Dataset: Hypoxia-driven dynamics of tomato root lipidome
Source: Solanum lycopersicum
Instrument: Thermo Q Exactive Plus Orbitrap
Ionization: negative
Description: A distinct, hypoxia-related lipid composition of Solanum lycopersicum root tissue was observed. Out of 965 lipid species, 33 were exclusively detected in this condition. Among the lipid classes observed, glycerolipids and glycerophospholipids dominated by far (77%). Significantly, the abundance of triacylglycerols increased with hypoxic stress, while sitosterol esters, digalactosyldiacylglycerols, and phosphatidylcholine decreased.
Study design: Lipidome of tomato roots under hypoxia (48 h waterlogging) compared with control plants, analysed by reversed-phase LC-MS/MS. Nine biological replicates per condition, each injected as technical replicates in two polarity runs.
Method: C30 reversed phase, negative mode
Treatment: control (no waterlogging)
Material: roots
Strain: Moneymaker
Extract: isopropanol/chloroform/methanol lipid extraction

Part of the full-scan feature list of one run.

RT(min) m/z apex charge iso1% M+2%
28.50 112.980 2.5e5 - - -
28.58 112.998 8.7e4 - - -
28.58 248.831 5.8e4 - - -
28.61 173.868 7.7e4 - - -
28.61 192.856 5.6e4 - - -
28.64 113.023 2.9e5 - - -
28.72 112.980 2.2e5 - - -
28.82 112.997 8.4e4 - - -
28.85 757.744 8.2e4 - - -
28.88 359.190 5.1e5 1 17 30
28.88 287.866 4.7e5 - - -
28.88 168.835 4.4e5 - - -
28.88 500.202 3.8e5 - - -
28.88 174.860 3.8e5 1 19 64
28.88 164.888 3.3e5 - - -
28.88 292.868 3.0e5 - - -
28.88 118.923 3.0e5 - - -
28.88 161.893 2.9e5 - - -
28.88 195.879 2.8e5 1 21 -
28.88 192.878 2.6e5 - - -
28.88 112.981 2.6e5 - - -
28.88 228.906 2.5e5 - - -
28.88 179.859 2.5e5 - - -
28.88 243.853 2.3e5 - - -
28.88 161.888 2.2e5 - - -
28.88 162.887 2.2e5 - - -
28.88 583.136 1.9e5 - - -
28.88 257.819 1.8e5 - - -
28.88 395.166 1.8e5 - - -
28.88 167.833 1.8e5 - - -
28.88 483.196 1.7e5 1 26 -
28.88 519.172 1.7e5 1 36 -
28.88 124.990 1.6e5 - - -
28.88 160.917 1.6e5 - - -
28.88 313.239 1.5e5 - - -
28.88 397.163 1.5e5 - - -
28.88 163.889 1.4e5 - - -
28.88 135.894 1.3e5 - - -
28.88 251.885 1.3e5 - - -
28.88 255.876 1.3e5 - - -
28.88 190.859 1.3e5 - - -
28.88 174.828 1.3e5 - - -
28.88 130.928 1.2e5 - - -
28.88 160.888 1.1e5 - - -
28.88 146.897 1.1e5 - - -
28.88 333.856 1.1e5 - - -
28.88 127.036 1.0e5 - - -
28.88 139.006 1.0e5 - - -
28.88 248.949 9.9e4 - - -
28.88 196.854 9.7e4 - - -
28.88 192.882 9.7e4 - - -
28.88 438.209 9.6e4 - - -
28.88 248.833 9.1e4 - - -
28.88 144.897 9.1e4 - - -
28.88 537.162 8.1e4 - - -
28.88 180.855 7.8e4 - - -
28.88 397.889 7.6e4 - - -
28.88 178.888 7.5e4 - - -
28.88 643.179 7.5e4 - - -
28.88 132.899 7.3e4 - - -
28.88 405.195 7.1e4 - - -
28.88 546.191 7.0e4 - - -
28.88 260.878 7.0e4 - - -
28.88 257.876 6.4e4 - - -
28.88 110.982 6.4e4 - - -
28.88 181.989 6.4e4 - - -
28.88 176.912 6.2e4 - - -
28.88 224.999 6.1e4 - - -
28.88 330.857 5.6e4 - - -
28.88 160.990 5.2e4 - - -
28.88 157.011 5.2e4 - - -
28.91 211.850 5.6e5 - - -
28.91 180.859 5.5e5 - - -
28.91 163.839 5.3e5 - - -
28.91 214.846 5.2e5 - - -
28.91 288.865 5.2e5 - - -
28.91 160.892 4.9e5 - - -
28.91 264.934 4.8e5 - - -
28.91 146.965 4.8e5 - - -
28.91 294.950 4.6e5 1 11 -
28.91 159.893 4.5e5 - - -
28.91 156.894 4.3e5 - - -
28.91 194.878 4.1e5 - - -
28.91 193.879 3.8e5 - - -
28.91 178.858 3.8e5 - - -
28.91 192.890 3.7e5 - - -
28.91 170.943 3.6e5 - - -
28.91 190.880 3.6e5 - - -
28.91 289.866 3.5e5 - - -
28.91 144.027 3.4e5 - - -
28.91 177.859 3.4e5 - - -
28.91 189.888 3.4e5 - - -
28.91 172.829 3.3e5 - - -
28.91 241.856 3.2e5 - - -
28.91 473.182 3.1e5 1 25 41
28.91 198.880 3.0e5 - - -
28.91 136.890 2.9e5 - - -
28.91 232.986 2.8e5 - - -
28.91 164.894 2.6e5 - - -
28.91 156.980 2.5e5 - - -
